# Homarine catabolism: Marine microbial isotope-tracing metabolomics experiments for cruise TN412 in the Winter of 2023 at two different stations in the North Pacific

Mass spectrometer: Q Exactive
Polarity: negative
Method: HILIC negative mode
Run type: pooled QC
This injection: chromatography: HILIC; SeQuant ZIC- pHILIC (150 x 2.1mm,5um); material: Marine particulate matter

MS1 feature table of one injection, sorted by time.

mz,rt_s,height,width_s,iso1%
110.043,219,3.7e4,9,-
473.283,220,6.2e4,10,-
135.970,220,7.8e4,36,-
238.127,223,5.6e4,37,-
129.055,225,5.7e4,21,-
87.008,225,4.8e4,29,-
194.905,225,4.3e4,39,-
61.037,226,4.7e4,10,-
250.036,226,3.9e4,5,-
61.027,227,7.5e4,30,-
211.912,228,6.5e4,12,-
101.980,228,4.2e4,11,-
61.001,229,2.1e5,5,-
718.762,229,3.9e4,29,-
87.044,231,3.0e5,40,-
137.035,232,1.3e5,14,-
136.990,232,6.7e4,17,-
61.017,233,2.8e5,8,-
166.957,234,1.9e5,105,-
225.089,234,6.4e4,9,-
148.051,235,2.8e5,7,-
105.045,236,3.2e5,22,-
134.046,236,7.0e4,30,-
188.093,236,5.6e4,27,-
201.078,236,5.1e4,17,-
199.073,236,3.6e4,9,-
90.009,237,1.7e5,11,-
115.029,237,7.2e4,10,-
142.040,237,5.3e4,16,-
120.019,237,5.1e4,19,-
187.108,237,4.9e4,16,-
93.018,237,4.1e4,15,-
212.235,237,3.8e4,17,-
137.035,240,2.1e5,10,-
93.045,240,1.4e5,31,-
76.969,241,3.5e5,74,-
191.093,241,6.1e4,13,-
150.030,241,4.7e4,10,-
96.987,241,4.0e4,26,-
146.024,241,4.0e4,13,-
123.019,241,3.7e4,14,-
66.008,242,2.8e5,6,-
122.035,242,2.5e5,10,-
147.067,242,2.3e5,6,-
198.078,242,8.5e4,12,-
95.975,242,5.0e4,20,-
164.046,242,4.7e4,20,-
117.045,242,3.8e4,10,-
81.045,243,4.1e5,16,-
95.024,243,2.0e5,17,-
108.019,243,1.4e5,12,-
161.046,243,8.9e4,6,-
104.024,243,8.2e4,7,-
94.040,243,5.8e4,8,-
152.046,243,5.4e4,8,-
137.046,243,5.2e4,14,-
138.030,243,5.1e4,18,-
98.035,243,5.1e4,16,-
147.030,243,4.6e4,17,-
146.046,243,3.9e4,8,-
139.050,243,3.7e4,11,-
146.035,243,5.5e4,14,-
212.017,244,4.7e4,34,-
283.630,244,4.0e4,81,-
61.017,246,2.2e5,8,-
138.019,246,4.4e4,47,-
111.019,247,1.4e5,27,-
204.088,247,6.3e4,10,-
140.045,247,6.1e4,3,-
311.169,247,4.7e4,32,-
61.036,249,6.5e4,33,-
79.956,249,4.4e4,10,-
61.001,252,3.0e5,7,-
61.027,252,6.1e4,5,-
115.075,254,1.4e5,87,-
114.935,256,5.7e4,18,-
211.911,257,7.0e4,6,-
61.027,257,5.3e4,9,-
61.017,258,4.2e5,6,-
214.081,258,1.5e5,32,-
160.972,258,5.1e4,8,-
110.975,260,1.6e5,13,-
127.050,260,4.6e4,36,-
122.035,261,1.9e5,6,-
85.040,261,5.1e4,17,-
99.055,261,3.9e4,5,-
203.093,262,6.3e4,6,-
110.035,263,3.8e5,11,-
147.067,263,3.7e5,12,-
148.051,263,3.7e5,11,-
171.067,263,3.4e5,12,-
90.009,263,3.1e5,14,-
107.024,263,2.8e5,11,-
157.051,263,2.5e5,14,-
159.067,263,2.4e5,15,-
186.078,263,2.3e5,14,-
96.056,263,2.2e5,13,-
93.008,263,2.1e5,7,-
108.056,263,2.1e5,6,-
175.062,263,2.1e5,12,-
